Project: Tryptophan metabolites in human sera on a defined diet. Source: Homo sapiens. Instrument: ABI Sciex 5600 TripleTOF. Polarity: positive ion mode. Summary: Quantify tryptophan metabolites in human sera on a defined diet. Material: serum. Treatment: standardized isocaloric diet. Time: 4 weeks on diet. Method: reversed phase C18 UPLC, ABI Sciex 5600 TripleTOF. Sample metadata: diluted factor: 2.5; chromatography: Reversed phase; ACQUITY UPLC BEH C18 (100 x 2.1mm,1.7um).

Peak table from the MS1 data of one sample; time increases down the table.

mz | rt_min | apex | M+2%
336.167 | 11.27 | 1.0e2 | -
138.992 | 11.27 | 8.1e1 | -
112.965 | 11.31 | 8.7e2 | -
207.160 | 11.31 | 6.2e2 | -
124.976 | 11.31 | 5.5e2 | -
265.171 | 11.31 | 5.2e2 | -
371.144 | 11.31 | 4.8e2 | -
117.945 | 11.31 | 4.8e2 | -
234.114 | 11.31 | 3.3e2 | -
353.287 | 11.31 | 3.1e2 | -
209.138 | 11.31 | 2.9e2 | -
114.101 | 11.31 | 2.4e2 | -
236.966 | 11.31 | 2.2e2 | -
161.147 | 11.31 | 1.7e2 | -
123.090 | 11.31 | 1.5e2 | -
169.140 | 11.31 | 1.2e2 | -
85.947 | 11.31 | 8.8e1 | -
353.233 | 11.35 | 8.6e2 | -
239.150 | 11.35 | 6.5e2 | -
149.037 | 11.35 | 5.1e2 | -
237.171 | 11.35 | 4.0e2 | -
313.236 | 11.35 | 3.8e2 | -
309.202 | 11.35 | 3.7e2 | -
269.205 | 11.35 | 2.2e2 | -
69.998 | 11.35 | 2.2e2 | -
130.061 | 11.35 | 2.1e2 | -
393.339 | 11.35 | 1.9e2 | -
84.003 | 11.35 | 1.7e2 | -
288.284 | 11.35 | 1.2e2 | -
94.973 | 11.35 | 9.9e1 | -
142.979 | 11.35 | 9.8e1 | -
223.154 | 11.35 | 9.2e1 | -
421.275 | 11.35 | 8.6e1 | -
310.273 | 11.39 | 7.2e2 | -
367.213 | 11.39 | 3.0e2 | -
276.262 | 11.39 | 3.0e2 | -
205.107 | 11.39 | 2.9e2 | -
291.191 | 11.39 | 2.9e2 | -
139.125 | 11.39 | 2.7e2 | -
121.110 | 11.39 | 2.2e2 | -
